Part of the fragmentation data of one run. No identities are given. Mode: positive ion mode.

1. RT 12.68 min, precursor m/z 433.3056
90.9759 0.236
158.9626 1.000
159.9675 0.236
163.0666 0.221
193.0820 0.226
216.1133 0.307
219.1375 0.362
221.0598 0.261
221.1190 0.256
226.9500 0.372
233.1465 0.231
235.1352 0.292
246.9979 0.276
248.9380 0.241
288.0616 0.226
289.2552 0.216
291.1201 0.236
309.1344 0.246
319.1493 0.231
345.1861 0.226
345.2794 0.226
363.2136 0.236
415.2569 0.231
415.2792 0.231
417.2390 0.296
431.2609 0.824
431.3314 0.523
431.3839 0.226

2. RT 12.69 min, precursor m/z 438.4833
121.0580 1.000
123.0384 0.868
137.0558 0.542
149.0918 0.518
151.1115 0.590
151.1482 0.603
164.1530 0.494
181.0880 0.639
186.1927 0.518
212.1021 0.506
223.0923 0.603
233.1091 0.494
266.1964 0.590
289.2134 0.518
293.1292 0.518
304.9793 0.964
310.1488 0.555
322.1703 0.603
348.3276 0.506
368.2020 0.663
371.1543 0.964
374.3496 0.566
377.2743 0.639
400.2172 0.530
407.1071 0.615
420.3654 0.566
436.2483 0.723
436.3926 0.832

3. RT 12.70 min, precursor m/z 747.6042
121.1098 0.426
151.0870 0.442
155.0317 0.341
158.9611 0.511
182.0589 0.450
200.9450 0.341
226.9474 0.535
289.2574 0.380
341.9971 0.341
349.2904 0.380
352.8941 0.488
378.2569 0.364
405.2179 0.550
411.1653 0.341
411.2056 0.349
444.8497 0.387
447.8942 0.473
463.7395 0.341
473.9229 0.380
548.3736 0.387
679.5043 0.480
743.6451 0.442
744.4739 1.000
744.5893 0.403
744.6124 0.411
744.7088 0.434
745.4227 0.504
745.5498 0.511

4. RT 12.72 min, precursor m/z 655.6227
95.0853 0.313
122.0995 0.361
135.1100 0.295
168.1112 0.301
227.9564 0.265
241.1417 0.283
257.0695 0.295
258.2740 0.271
265.1256 0.265
287.3039 0.283
319.1477 0.319
322.3522 0.283
323.0208 0.295
333.2105 0.307
335.2431 0.283
362.9279 0.265
387.2122 0.277
413.1812 0.295
413.2298 0.301
515.4277 0.289
521.5869 0.313
543.3834 0.277
559.3432 0.271
559.4467 0.271
589.4402 0.271
637.8680 0.271
653.5713 1.000
653.8856 0.319

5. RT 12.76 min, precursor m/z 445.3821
123.0450 0.268
158.9628 0.524
173.0190 0.547
178.9810 0.256
179.1035 0.286
203.0753 0.405
219.1514 0.316
241.0524 0.262
247.0871 0.274
247.1847 0.339
249.1444 0.500
252.7640 0.280
261.1470 0.274
262.1528 0.363
307.1837 0.244
345.1927 0.268
353.1886 0.357
376.3279 0.244
387.2833 0.470
388.2317 0.244
389.2306 0.268
390.2344 0.250
399.2300 0.333
401.1496 0.268
401.1974 0.244
443.3299 1.000
443.3491 0.577
443.4321 0.286

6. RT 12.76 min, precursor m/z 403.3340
129.0896 0.364
132.0988 0.341
141.0906 0.341
150.0711 0.372
158.9621 0.326
171.1027 0.341
179.0316 0.310
195.0499 0.341
195.1194 0.357
231.1260 0.326
237.1040 0.403
247.0877 0.419
249.1852 0.326
261.1516 0.357
263.1574 0.341
267.1196 0.333
276.1633 0.318
283.2715 0.333
289.1290 0.380
291.1835 0.636
315.2206 0.364
331.1781 0.349
332.2422 0.465
343.2178 0.357
387.2441 0.558
401.2120 0.364
401.2606 1.000
401.2996 0.326

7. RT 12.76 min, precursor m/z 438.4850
106.0656 0.338
108.9589 0.324
127.0377 0.296
133.1026 0.282
167.0669 0.303
184.1084 0.282
186.1853 1.000
187.0720 0.401
210.1645 0.310
214.2089 0.366
221.1448 0.282
240.0984 0.296
246.1219 0.289
258.1944 0.415
263.1560 0.359
267.0968 0.282
267.1229 0.289
295.1366 0.296
300.1465 0.289
305.1081 0.289
307.1872 0.317
308.2276 0.317
309.1298 0.415
349.1976 0.451
349.3017 0.296
380.2805 0.324
403.2972 0.289
435.2346 0.289

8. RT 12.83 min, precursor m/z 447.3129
46.9833 0.279
98.9872 0.274
107.9629 0.260
116.0540 0.250
173.0562 0.236
188.9803 0.635
193.0869 0.240
226.9507 0.274
231.1365 0.250
259.0208 0.341
289.1468 0.240
290.1800 0.240
311.0093 0.264
319.2238 0.264
335.1864 0.298
350.6619 0.264
369.6676 0.298
377.2545 0.370
383.2879 0.240
387.2865 0.279
387.3140 0.303
388.2840 0.279
389.2427 0.346
445.2489 0.875
445.2899 0.659
445.3302 1.000
445.3435 0.548
445.3587 0.702

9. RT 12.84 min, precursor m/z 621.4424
161.0893 0.400
177.1649 0.392
198.2183 0.416
215.1241 0.688
221.1156 0.368
253.2239 0.352
265.1074 0.368
265.2695 0.360
275.0870 0.352
295.1649 0.448
308.9628 0.360
309.1693 0.360
331.1212 0.368
335.1171 0.392
375.3375 0.368
423.3471 0.368
463.3426 0.408
487.4080 0.416
517.8414 0.384
520.5883 0.416
521.5756 0.376
618.6396 0.632
618.7534 0.368
619.3867 1.000
619.4374 0.496
619.4817 0.648
619.5260 0.536
619.9075 0.552

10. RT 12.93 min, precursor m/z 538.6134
123.0363 0.321
125.1070 0.340
177.0903 0.321
183.0649 0.327
213.1820 0.410
254.2843 0.442
255.2861 0.340
256.2672 0.455
268.2930 0.468
270.3175 0.308
282.3156 0.564
283.3140 0.474
284.2896 0.468
286.3326 0.545
327.1736 0.314
350.8102 0.321
387.3110 0.327
392.3095 0.308
393.2957 0.353
401.2616 0.301
491.2893 0.410
493.5505 0.359
520.5800 0.897
521.5955 0.321
535.3320 0.384
535.6410 0.321
535.8085 0.359
536.6116 1.000

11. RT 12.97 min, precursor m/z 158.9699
118.0627 0.370
130.0638 0.333
131.0599 0.296
143.0667 0.380
145.0759 0.389
146.0821 1.000
156.0768 0.389

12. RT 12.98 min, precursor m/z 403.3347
130.1546 0.568
133.9766 0.622
151.0332 0.730
174.1097 0.568
191.1804 0.595
200.8999 0.635
221.1092 0.541
229.1030 0.541
237.0671 0.514
263.2011 0.541
275.1553 0.568
289.1356 0.662
304.1943 0.527
313.1988 0.541
315.1815 0.541
317.2591 0.608
331.2938 0.703
333.2166 0.622
333.2457 0.541
343.2239 0.527
345.2687 0.744
347.2359 0.595
370.1906 0.608
375.2513 0.541
385.2277 0.581
401.2234 0.662
401.2665 1.000
401.3015 0.919

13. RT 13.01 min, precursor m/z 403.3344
123.0383 0.595
132.9906 0.513
135.0027 0.608
177.0529 0.595
182.8276 0.595
193.0866 0.500
207.0968 0.513
226.9419 0.567
233.0755 1.000
235.0944 0.527
249.1786 0.541
253.1404 0.716
270.3036 0.581
275.1155 0.500
277.1396 0.554
284.3160 0.635
291.2206 0.541
301.1746 0.689
303.1120 0.662
313.1967 0.622
315.1495 0.500
333.1510 0.541
337.1884 0.622
345.2429 0.567
347.1936 0.567
347.2560 0.824
401.1691 0.608
401.2648 0.500

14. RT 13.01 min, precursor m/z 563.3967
90.9754 0.071
107.0847 0.086
111.9248 0.083
158.9618 0.341
163.0704 0.076
179.1069 0.074
226.2618 0.083
226.9507 1.000
265.1451 0.082
268.3068 0.086
274.7393 0.074
282.3169 0.116
283.3168 0.076
284.2910 0.131
293.1372 0.086
330.8518 0.074
333.1983 0.083
373.8720 0.080
375.2703 0.076
407.2354 0.072
427.3088 0.076
429.2341 0.082
491.3951 0.079
501.3213 0.102
528.3362 0.086
561.3066 0.102
561.3710 0.163
561.4168 0.102

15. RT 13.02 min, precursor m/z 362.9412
123.0763 0.092
158.9632 0.732
159.9678 0.088
175.8981 0.108
177.0853 0.098
205.1231 0.088
207.1100 0.090
221.0625 0.092
226.8978 0.088
226.9507 0.307
227.9536 0.136
228.9441 0.088
249.1105 0.094
254.9528 0.104
263.1567 0.116
264.2039 0.090
265.1410 0.174
277.1672 0.092
291.2013 0.106
293.1332 0.096
301.1708 0.128
303.1938 0.094
320.2807 0.100
321.9356 0.092
360.1434 0.092
361.1599 0.369
361.2210 0.609
361.2718 1.000

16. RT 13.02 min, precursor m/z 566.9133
109.1006 0.046
149.1318 0.053
158.9642 0.256
165.1573 0.044
180.1123 0.060
215.1281 0.044
226.9509 1.000
227.9559 0.069
233.1888 0.050
251.1211 0.048
255.2834 0.044
268.3082 0.057
281.0410 0.046
282.3148 0.071
283.3252 0.046
284.2977 0.106
319.1454 0.047
330.3030 0.050
366.4218 0.045
464.5213 0.050
510.5583 0.057
530.5203 0.101
563.3797 0.078
564.2943 0.056
564.3832 0.121
565.3610 0.096
565.3700 0.076
565.3900 0.101

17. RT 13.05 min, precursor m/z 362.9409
158.9629 1.000
159.9905 0.112
160.9679 0.254
165.0943 0.109
177.0323 0.106
178.1331 0.156
207.0919 0.115
226.9519 0.310
237.1475 0.137
237.2057 0.117
252.0658 0.182
263.1632 0.106
265.1364 0.109
271.1430 0.106
275.1661 0.140
277.1672 0.106
289.2076 0.120
297.1271 0.129
297.2063 0.134
301.1361 0.137
305.1412 0.112
305.1752 0.126
305.8882 0.120
307.1469 0.257
345.1932 0.173
360.2296 0.145
361.2202 0.539
361.2679 0.779

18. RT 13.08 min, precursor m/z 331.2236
90.9812 0.507
103.0112 0.671
103.9487 0.358
117.0722 0.537
123.0363 1.000
138.0597 0.433
153.0975 0.522
157.0831 0.254
166.0329 0.537
180.0879 0.433
185.1118 0.507
203.0612 0.552
210.1185 0.746
230.1679 0.507
240.2652 0.597
257.1083 0.403
263.1282 0.731
268.2660 0.627
272.1463 0.597
316.2322 0.492
316.7952 0.477
329.1810 0.716

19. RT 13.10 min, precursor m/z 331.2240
110.1046 1.000
111.0800 0.851
135.0431 0.639
166.0533 0.723
185.0873 0.681
198.1308 0.681
199.0733 0.745
200.1418 0.553
212.0761 0.702
221.1063 0.596
233.1851 0.723
241.0802 0.617
261.2352 0.894
270.0978 0.596
273.1189 0.936
273.1649 0.958
329.1862 0.851

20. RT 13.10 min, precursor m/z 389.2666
111.0045 0.233
132.9901 0.387
150.0491 0.300
165.0494 0.273
171.0532 0.287
179.1035 0.267
181.0800 0.554
184.9763 0.247
189.0728 0.247
191.0924 0.240
203.1065 0.227
204.0777 0.247
204.1039 0.280
237.1040 0.240
243.0559 0.233
259.1483 0.260
260.1650 0.233
273.1189 0.240
274.1065 0.540
279.1947 0.293
291.1393 0.227
300.8054 0.340
333.1986 0.293
341.2027 0.253
368.8135 0.247
387.1799 0.273
387.2281 1.000
387.2666 0.293

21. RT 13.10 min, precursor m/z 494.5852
125.0913 0.125
143.1073 0.113
158.9657 0.140
163.1041 0.106
205.1511 0.096
207.0970 0.118
216.9172 0.106
218.9246 0.116
221.0087 0.099
226.9500 1.000
236.0967 0.094
237.0764 0.104
240.9751 0.099
263.1625 0.154
266.9700 0.111
275.1257 0.094
315.1393 0.101
335.1743 0.104
357.1593 0.106
371.1603 0.116
381.2980 0.140
381.7957 0.123
427.1012 0.121
427.2097 0.147
429.9111 0.140
445.3580 0.096
487.8108 0.113
492.3226 0.121

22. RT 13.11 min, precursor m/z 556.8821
143.0644 0.262
155.1136 0.262
158.9628 0.659
177.0941 0.256
216.9219 0.433
217.9362 0.250
218.9190 0.354
226.9515 0.933
227.9447 0.299
281.1236 0.299
294.9328 0.281
352.8884 0.372
354.9005 0.463
361.2727 0.256
406.3126 0.281
412.0619 0.311
432.3618 0.268
488.4088 0.293
502.8626 0.268
508.5424 0.274
509.5594 0.348
515.6679 0.256
553.3221 0.299
554.2922 0.415
554.3232 0.610
554.3674 1.000
554.5153 0.372
554.8677 0.402

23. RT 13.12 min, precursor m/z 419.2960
72.9559 0.345
115.0709 0.336
121.0610 0.405
123.0444 0.371
133.0790 0.328
158.9622 0.543
161.0938 0.405
163.0677 0.379
172.1109 0.345
176.1397 0.345
223.1223 0.345
226.9500 0.414
246.0458 0.388
249.1023 0.345
249.1808 0.354
287.0836 0.431
291.1515 0.336
303.1489 0.345
309.1597 0.431
319.2283 0.629
333.2040 0.336
359.1555 0.422
401.2235 0.336
401.3071 0.328
403.2112 0.422
403.3191 0.362
417.2457 1.000
417.2953 0.879

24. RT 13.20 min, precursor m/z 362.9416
52.9254 0.245
90.9779 0.296
128.9494 0.271
132.1033 0.138
158.9632 1.000
159.9674 0.260
188.1188 0.214
190.0264 0.184
192.1063 0.158
194.9999 0.168
203.0613 0.209
203.1065 0.189
226.9510 0.332
235.1924 0.199
254.0567 0.250
266.1933 0.158
275.1555 0.184
295.1469 0.230
303.1920 0.158
306.1798 0.153
321.9276 0.184
323.9305 0.173
345.1700 0.194
345.1996 0.158
346.1914 0.133
361.1885 0.204
361.2161 0.281
361.2689 0.194

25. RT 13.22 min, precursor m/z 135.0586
104.8616 0.169
106.0621 0.728
107.0745 0.169
108.0797 0.149
119.0551 0.169
120.0792 0.220
121.0861 1.000
122.0248 0.092
122.9345 0.154

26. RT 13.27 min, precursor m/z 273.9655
106.0698 0.168
112.9274 0.132
115.9623 0.168
116.0559 0.172
120.9961 0.168
129.8847 0.188
140.9174 0.476
154.9328 0.132
158.8956 0.148
158.9269 1.000
160.1212 0.136
170.9229 0.148
171.9135 0.124
174.9093 0.184
176.9051 0.116
184.8845 0.128
186.8953 0.128
186.9218 0.176
194.9501 0.144
202.9053 0.156
204.9277 0.308
213.0775 0.172
214.9089 0.180
222.9512 0.136
224.0194 0.128
229.0822 0.120
232.9303 0.316
242.0177 0.144

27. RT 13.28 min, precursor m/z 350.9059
112.9888 0.270
122.1020 0.251
123.0805 0.276
182.0860 0.319
197.0650 0.325
214.9158 1.000
220.8758 0.301
220.9328 0.374
227.8848 0.251
232.9350 0.258
236.8989 0.270
250.9490 0.325
279.1917 0.325
280.8770 0.251
283.0963 0.350
289.0920 0.294
291.1770 0.319
296.9005 0.264
300.2537 0.258
305.1308 0.264
306.9364 0.264
311.0999 0.307
339.4222 0.368
340.7142 0.307
343.0954 0.301
348.2278 0.313
349.1526 0.288
349.1917 0.313

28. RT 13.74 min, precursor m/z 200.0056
97.9657 0.229
100.9950 0.266
106.9894 0.154
108.9922 0.202
110.9521 0.255
112.9548 0.197
120.9507 0.495
121.9458 0.197
122.9536 0.245
123.9564 0.122
135.9420 0.197
138.0550 0.165
138.9610 1.000
140.0735 0.181
140.9544 0.170
140.9588 0.229
146.9422 0.223
150.9135 0.165
155.8993 0.234
156.9687 0.995
157.9699 0.181
158.9696 0.473
166.9522 0.128
168.9590 0.176
174.9769 0.255
176.9789 0.239
185.0928 0.202
194.9166 0.298

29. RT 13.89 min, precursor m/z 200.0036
55.9458 0.360
104.0074 0.273
104.0237 0.158
104.9432 0.381
108.9838 0.295
109.0878 0.137
114.9562 0.223
116.9279 0.086
117.0398 0.425
118.1211 0.137
120.9527 1.000
122.9480 0.396
138.9628 0.503
139.9486 0.295
140.9592 0.597
141.9524 0.381
150.9501 0.309
156.9677 0.540
158.9695 0.309
168.9224 0.288
168.9635 0.367
174.9721 0.331
175.9715 0.288
176.9849 0.295
180.9434 0.230
185.9005 0.194
191.9325 0.158
192.9955 0.230

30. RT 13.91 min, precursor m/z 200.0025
82.8740 0.317
96.9342 0.375
104.9555 0.225
106.9921 0.275
107.9929 0.300
111.0464 0.275
116.9743 0.617
120.9527 0.467
121.9524 0.317
122.9511 0.383
128.9607 0.267
132.9029 0.425
134.9344 0.333
138.9497 0.800
138.9663 0.767
140.9608 0.333
145.9451 0.283
153.9630 0.367
156.9620 1.000
157.9604 0.367
158.9632 0.433
167.8896 0.258
174.9786 0.950
175.9739 0.242
176.8465 0.342
176.9789 0.933
186.9359 0.417
192.9845 0.233

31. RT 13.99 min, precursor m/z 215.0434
118.9446 0.870
122.9458 0.761
131.9319 0.630
134.0481 1.000
136.9138 0.761
137.8891 0.630
148.9468 0.543
150.9673 0.565
156.9684 0.804
168.0677 0.891
171.1028 0.674
174.9803 0.783
175.9294 0.804
176.9340 0.848
187.9934 0.739
195.0278 0.848
210.8808 0.696

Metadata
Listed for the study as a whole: Acropora, Porites
Instrument: maXis
Preparation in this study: Tissue discs extracted in 70% methanol/30% water; Bruker maXis qTOF, water-acetonitrile gradient with 0.1% formic acid, 0.5 ml/min, positive mode data-dependent MS/MS.
Setting: Starbuck island
Extract: 70% methanol
Transect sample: C
Material: coral or algae tissue disc
Method: maXis qTOF positive mode
Study: Southern Line Islands Coral Interactions metabolome
